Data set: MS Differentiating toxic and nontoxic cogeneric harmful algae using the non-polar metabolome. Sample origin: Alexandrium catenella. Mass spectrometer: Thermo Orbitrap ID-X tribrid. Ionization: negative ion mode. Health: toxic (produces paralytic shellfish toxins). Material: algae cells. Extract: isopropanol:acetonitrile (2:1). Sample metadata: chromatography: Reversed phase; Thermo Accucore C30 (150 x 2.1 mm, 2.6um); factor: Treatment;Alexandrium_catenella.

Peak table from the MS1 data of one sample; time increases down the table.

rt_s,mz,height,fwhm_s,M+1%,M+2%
413,1222.857,2.6e5,4,71,31
413,926.723,1.1e5,4,-,-
413,882.704,1.1e5,3,63,-
413,1129.784,2.4e5,4,28,-
413,1006.757,2.2e5,4,54,-
413,931.667,1.4e5,4,53,-
414,1003.713,4.3e5,4,59,16
414,1077.762,3.7e5,5,69,-
414,1106.789,1.9e5,4,67,25
414,1089.482,7.8e4,3,-,-
415,1580.991,8.1e4,9,-,-
416,728.641,2.4e5,4,62,-
416,853.693,1.9e5,6,54,-
416,1278.845,1.5e5,3,62,-
416,1103.778,9.1e4,3,-,-
416,1051.804,1.6e5,4,71,-
416,1691.425,1.5e5,3,144,-
416,341.145,1.2e5,22,-,-
416,1435.853,1.1e5,4,115,48
416,870.562,1.0e5,3,-,-
416,869.559,9.4e4,4,-,-
416,1059.820,9.2e4,3,-,-
416,1227.848,8.0e4,3,-,-
417,1304.861,2.1e5,4,90,37
417,259.002,1.3e5,9,-,-
417,919.640,1.1e5,3,58,-
417,159.975,9.7e4,4,-,-
417,1031.745,9.6e4,2,71,-
417,1190.866,9.3e4,3,-,-
417,943.681,9.1e4,7,70,-
417,927.694,3.2e5,5,63,19
417,495.479,1.6e5,5,39,-
418,405.071,1.4e5,8,-,-
418,213.015,7.8e4,10,-,-
418,300.102,7.8e4,12,-,-
418,1314.993,9.3e4,3,117,-
419,884.720,2.4e5,3,49,-
419,593.082,1.4e5,10,-,-
419,956.741,8.3e4,2,-,-
419,248.961,3.7e5,6,-,-
419,180.973,1.0e5,7,-,-
419,1003.746,9.3e4,4,93,-
419,305.023,8.7e4,22,-,-
420,767.598,2.9e5,3,58,-
420,1135.768,1.4e5,3,64,-
420,1431.949,1.1e5,3,90,61
420,1073.836,1.1e5,4,69,-
420,1029.762,9.4e4,3,82,-
420,529.011,8.4e4,8,-,-
420,351.008,8.3e4,7,-,-
421,1537.901,2.1e5,3,94,64
421,1766.444,2.0e5,3,121,-
421,1765.443,1.1e5,3,-,-
421,563.015,7.9e4,20,-,-
421,401.005,7.8e4,19,-,-
421,993.762,4.0e5,4,65,29
421,1054.785,1.3e5,3,82,-
421,944.736,9.4e4,3,69,-
421,173.435,9.3e4,12,-,-
421,451.002,9.1e4,14,-,-
422,919.668,2.7e5,4,57,-
422,967.746,2.2e5,3,47,-
422,1121.750,1.5e5,4,85,-
422,665.620,1.3e5,3,47,-
422,633.035,9.3e4,16,-,-
422,979.725,8.2e4,11,80,-
422,945.683,2.6e5,4,67,28
422,982.744,8.7e4,6,-,-
423,748.403,2.3e5,3,32,-
423,1244.951,1.2e5,4,80,-
423,1696.152,9.2e4,3,114,72
423,1379.896,2.5e5,4,92,43
423,975.751,2.3e5,4,75,-
423,231.932,1.2e5,4,-,-
423,949.736,1.1e5,4,62,-
423,1211.799,9.9e4,3,88,-
424,1147.766,4.6e5,4,72,29
424,1437.869,1.4e5,3,69,34
424,1839.462,1.0e5,3,138,-
424,1197.899,8.0e4,3,-,-
425,1231.840,3.3e5,3,77,28
425,953.731,1.6e5,3,49,-
425,1111.768,1.5e5,3,69,-
425,1215.888,1.2e5,3,75,-
425,1173.781,1.1e5,4,78,-
425,1273.812,9.7e4,3,104,-
425,759.760,8.9e4,4,56,-
425,1085.752,8.6e4,6,68,-
426,958.751,2.4e5,3,65,23
426,831.636,1.9e5,4,59,-
426,1259.851,1.5e5,6,100,-
426,954.754,1.0e5,4,59,-
426,1031.745,1.0e5,3,-,-
426,1290.936,1.3e5,4,81,41
427,1596.119,3.4e5,4,98,50
427,979.746,2.8e5,3,50,-
427,1102.776,1.0e5,3,77,-
427,712.578,1.7e5,2,-,-
427,933.756,7.9e4,2,-,-
428,1355.896,4.3e5,3,86,39
428,609.594,2.4e5,3,46,-
428,1060.804,1.6e5,3,74,-
428,907.725,1.2e5,3,47,-
428,1343.024,1.1e5,4,102,62
429,1037.780,3.1e5,5,71,29
429,479.091,1.3e5,19,-,-
429,437.043,9.9e4,8,-,-
430,913.657,2.2e5,4,62,28
430,257.052,1.8e5,8,-,-
430,363.024,8.1e4,12,-,-
431,180.973,2.3e5,11,-,-
431,397.889,8.1e4,9,-,-
432,351.008,7.9e4,7,-,-
432,1007.756,3.3e5,6,73,25
432,955.725,2.5e5,7,65,21
432,1381.911,1.2e5,3,116,43
433,316.948,1.4e5,17,-,-
433,1988.499,1.0e5,3,144,-
433,259.002,1.1e5,21,-,-
434,158.975,3.7e5,3,-,-
434,922.402,3.5e5,3,57,-
434,593.082,1.3e5,19,-,-
434,1041.720,1.2e5,4,86,-
434,226.995,9.6e4,21,-,-
434,984.750,8.3e4,5,-,-
434,1465.900,2.9e5,4,103,51
434,958.751,1.0e5,4,89,-
436,1036.804,7.8e4,3,-,-
437,1624.151,3.9e5,3,100,60
438,1433.943,2.7e5,3,92,45
438,1113.783,9.3e4,3,78,-
439,1067.735,8.9e4,3,70,-
439,1139.799,3.9e5,4,72,29
439,1383.928,3.5e5,4,85,37
440,776.434,8.7e4,3,-,-
441,1371.056,1.1e5,4,68,-
441,368.999,8.8e4,15,-,-
441,941.688,7.9e4,3,-,-
442,1409.944,1.3e5,4,109,49
443,1570.077,2.2e5,4,99,57
443,935.756,9.7e4,4,74,-
443,1620.140,9.1e4,3,46,-
443,1039.796,1.1e5,4,80,-
444,1187.851,1.1e5,4,93,46
444,1213.867,2.1e5,4,85,45
444,1688.117,8.4e4,2,117,75
445,1569.980,1.1e5,7,-,-
447,967.704,2.5e5,4,66,24
447,231.932,1.6e5,6,-,-
449,1038.820,8.5e4,4,60,-
449,1411.959,2.6e5,4,99,47
449,1588.085,1.9e5,4,100,57
449,1570.983,1.0e5,8,-,-
450,1453.932,2.3e5,4,96,52
451,1064.836,8.9e4,3,-,-
452,1488.054,1.9e5,4,91,48
452,950.433,1.9e5,3,52,-
452,158.975,1.6e5,4,-,-
452,1635.167,1.3e5,3,77,58
453,816.564,1.0e5,7,-,-
453,983.540,9.9e4,7,67,-
455,1598.109,1.7e5,4,75,45
457,1399.966,1.6e5,4,78,34
457,262.995,7.9e4,4,-,-
458,995.735,1.8e5,4,-,-
459,1435.993,1.4e5,4,115,48
459,969.720,1.1e5,4,77,-
459,593.082,9.5e4,13,-,-
461,351.008,7.8e4,13,-,-
462,1616.116,3.4e5,3,106,62
462,1502.069,1.4e5,3,79,-
466,995.735,3.0e5,6,68,30
466,1021.751,2.3e5,5,69,25
466,368.999,8.7e4,18,-,-
468,351.008,8.7e4,9,-,-
469,1516.086,8.5e4,6,96,-
471,1427.998,3.5e5,4,94,49
471,218.989,9.5e4,27,-,-
471,565.047,9.4e4,16,-,-
471,368.999,9.2e4,8,-,-
471,593.082,1.0e5,6,-,-
473,437.043,1.1e5,18,-,-
474,921.719,3.1e5,6,-,-
476,922.723,2.0e5,6,40,-
476,895.704,1.3e5,5,51,-
477,303.057,9.7e4,8,-,-
478,845.598,1.2e5,4,-,-
479,351.008,8.1e4,8,-,-
480,433.048,8.3e4,120,-,-
480,593.082,9.5e4,7,-,-
481,1390.008,1.1e5,3,85,50
483,397.889,1.2e5,20,-,-
483,218.989,8.2e4,17,-,-
483,158.975,7.9e4,7,-,-
485,1227.861,1.4e5,4,91,45
485,284.997,9.2e4,12,-,-
485,368.999,8.3e4,10,-,-
485,241.011,1.2e5,102,-,-
486,351.008,8.3e4,7,-,-
486,525.097,7.7e4,21,-,-
487,1456.029,3.5e5,6,88,49
489,226.995,1.3e5,105,-,-
489,273.017,1.0e5,21,-,-
489,368.999,8.8e4,4,-,-
489,317.018,8.1e4,23,-,-
489,923.735,8.0e4,4,60,-
490,1075.798,1.1e5,4,92,-
490,433.012,1.0e5,48,-,-
491,383.014,8.4e4,14,-,-
492,452.923,8.9e4,4,-,-
492,316.948,2.7e5,9,-,-
492,174.956,1.2e5,103,-,-
492,384.935,1.1e5,6,-,-
492,385.010,9.7e4,32,-,-
492,561.036,8.2e4,70,-,-
493,401.005,8.7e4,17,-,-
495,257.052,2.9e5,10,-,-
496,949.751,4.0e5,6,53,20
496,975.766,1.4e5,6,57,24
498,923.735,8.3e4,5,60,-
500,359.065,1.0e5,19,-,-
500,363.024,8.4e4,31,-,-
501,368.999,9.8e4,12,-,-
502,376.985,1.0e5,103,-,-
503,158.975,8.2e4,5,-,-
503,316.948,3.2e5,8,-,-
504,384.935,2.1e5,6,-,-
504,452.923,1.8e5,4,-,-
504,593.082,1.0e5,5,-,-
504,368.999,8.7e4,4,-,-
505,323.013,1.6e5,147,-,-
505,305.023,1.1e5,36,-,-
506,351.008,8.3e4,6,-,-
506,383.014,7.9e4,8,-,-
509,875.735,2.4e5,4,66,22
509,849.719,1.2e5,6,68,-
509,301.096,7.7e4,8,-,-
511,345.104,4.3e5,22,10,-
511,257.052,2.9e5,10,-,-
511,405.071,1.7e5,22,-,-
511,300.102,9.1e4,13,-,-
512,551.034,1.0e5,108,-,-
513,180.973,3.9e5,32,-,-
513,479.091,1.9e5,35,-,-
513,397.889,1.3e5,22,-,-
514,391.001,1.7e5,163,-,-
514,408.992,1.2e5,23,-,-
514,440.998,1.1e5,22,-,-
514,483.046,8.6e4,70,-,-
514,368.999,8.1e4,9,-,-
514,643.039,7.9e4,63,-,-
514,401.005,9.5e4,22,-,-
514,320.998,9.1e4,25,-,-
514,351.008,8.6e4,6,-,-
515,353.004,1.0e5,24,-,-
516,1181.877,9.3e4,6,91,-
517,218.989,8.0e4,8,-,-
519,283.001,9.4e4,22,-,-
519,259.002,1.8e5,97,-,-
519,415.021,9.6e4,44,-,-
519,515.016,9.6e4,77,-,-
519,383.014,8.2e4,11,-,-
520,487.020,1.6e5,173,-,-
520,519.027,1.4e5,157,-,-
520,337.029,1.2e5,96,-,-
520,529.031,9.9e4,98,-,-
520,250.995,1.1e5,21,-,-
520,368.999,9.6e4,9,-,-
520,401.042,8.2e4,16,-,-
521,355.019,1.8e5,148,-,-
521,244.986,8.8e4,20,-,-
521,951.766,8.7e4,3,68,-
521,291.008,1.6e5,125,-,-
521,451.039,1.3e5,99,-,-
522,419.032,1.4e5,130,-,-
522,467.014,9.4e4,103,-,-
523,423.007,1.7e5,123,-,-
523,308.998,1.6e5,140,-,-
523,611.033,8.3e4,16,-,-
523,579.027,9.8e4,138,-,-
523,383.014,9.5e4,8,-,-
523,209.004,8.8e4,22,-,-
524,593.082,1.2e5,9,-,-
524,501.000,7.9e4,97,-,-
524,351.008,8.9e4,13,-,-
525,403.001,9.6e4,14,-,-
525,401.005,8.3e4,13,-,-
527,300.992,1.2e5,36,-,-
528,316.948,4.3e5,20,-,-
528,384.935,3.3e5,7,-,-
528,452.923,3.0e5,4,-,-
528,158.975,1.3e5,5,-,-
528,520.911,1.3e5,4,-,-
528,306.919,9.8e4,3,-,-
528,613.029,8.1e4,5,-,-
528,374.906,7.9e4,3,-,-
529,533.043,1.1e5,103,-,-
529,451.002,1.0e5,111,-,-
530,525.096,8.1e4,9,-,-
531,300.098,1.2e5,9,-,-
533,903.766,2.4e5,6,65,21
534,877.751,9.1e4,5,61,-
535,303.057,8.9e4,9,-,-
535,301.096,8.1e4,10,-,-
536,373.010,2.0e5,161,-,-
537,405.017,1.8e5,152,-,-
537,547.022,1.0e5,117,-,-
537,368.998,8.0e4,2,-,-
538,401.005,9.8e4,8,-,-
538,417.017,9.4e4,74,-,-
538,254.987,9.0e4,66,-,-
538,351.008,9.0e4,9,-,-
539,1765.952,1.4e5,291,-,-
539,276.992,1.3e5,144,-,-
539,262.995,8.4e4,9,-,-
540,368.999,7.9e4,6,-,-
541,510.882,1.3e5,7,-,-
541,587.013,9.9e4,82,-,-
542,588.897,2.6e5,6,-,-
542,306.919,1.4e5,18,-,-
542,656.885,1.1e5,6,-,-
542,356.998,8.4e4,14,-,-
542,319.002,8.4e4,21,-,-
543,578.868,1.0e5,6,-,-
544,378.918,8.2e4,19,-,-
545,268.986,9.7e4,107,-,-
545,497.025,9.4e4,26,-,-
546,316.948,4.7e5,22,-,-
546,437.023,1.6e5,144,-,-
546,501.036,1.1e5,120,-,-
546,370.994,8.7e4,77,-,-
546,331.002,7.7e4,4,-,-
547,204.989,1.4e5,162,-,-
547,180.989,8.7e4,119,-,-
547,675.046,8.2e4,73,-,-
548,341.004,1.9e5,154,-,-
549,242.987,1.0e5,111,-,-
549,262.995,9.4e4,11,-,-
549,365.004,9.1e4,110,-,-
549,661.030,8.8e4,51,-,-
549,383.014,8.6e4,21,-,-
549,527.016,8.6e4,20,-,-
549,430.996,8.2e4,88,-,-
549,233.005,7.8e4,48,-,-
550,520.911,4.0e5,8,-,-
550,238.932,8.5e4,18,-,-
550,377.004,7.7e4,71,-,-
551,510.882,1.5e5,8,-,-
552,578.868,1.3e5,6,-,-
552,442.894,1.8e5,8,-,-
552,505.011,1.4e5,170,-,-
553,588.897,2.7e5,7,-,-
553,158.975,2.1e5,17,-,-
553,374.906,1.5e5,17,-,-
553,656.885,1.4e5,6,-,-
553,646.856,9.5e4,5,-,-
553,220.984,8.4e4,87,-,-
553,724.872,8.0e4,5,-,-
554,218.989,1.0e5,45,-,-
554,335.013,8.4e4,77,-,-
555,619.020,9.8e4,153,-,-
557,437.043,9.4e4,7,-,-
557,369.035,8.8e4,22,-,-
557,345.104,3.4e5,7,10,-
557,257.052,1.9e5,7,-,-
557,479.091,1.6e5,6,-,-
557,387.026,1.4e5,138,-,-
557,569.022,1.3e5,77,-,-
557,194.989,9.3e4,110,-,-
557,269.002,8.0e4,85,-,-
557,303.057,7.7e4,6,-,-
558,300.102,8.5e4,5,-,-
558,359.065,7.7e4,8,-,-
558,905.782,7.9e4,3,69,-
559,397.010,8.0e4,90,-,-
560,326.988,9.6e4,120,-,-
560,351.008,8.7e4,6,-,-
560,358.994,1.5e5,149,-,-
560,633.036,1.0e5,31,-,-
560,382.995,8.4e4,61,-,-
561,583.038,1.1e5,135,-,-
561,447.028,9.5e4,70,-,-
561,298.996,8.2e4,10,-,-
562,368.999,8.9e4,18,-,-
562,485.005,8.3e4,112,-,-
562,679.020,8.1e4,31,-,-
564,312.973,8.4e4,8,-,-
564,577.011,7.8e4,69,-,-
565,455.014,1.6e5,160,-,-
566,469.030,1.6e5,151,-,-
566,158.975,1.2e5,11,-,-
567,368.999,9.9e4,16,-,-
568,247.000,9.5e4,28,-,-
569,418.996,8.0e4,139,-,-
569,339.007,7.7e4,4,-,-
569,197.963,8.9e4,43,-,-
570,551.037,1.6e5,16,-,-
570,351.008,1.1e5,9,-,-
570,701.023,8.1e4,87,-,-
571,363.024,8.3e4,15,-,-
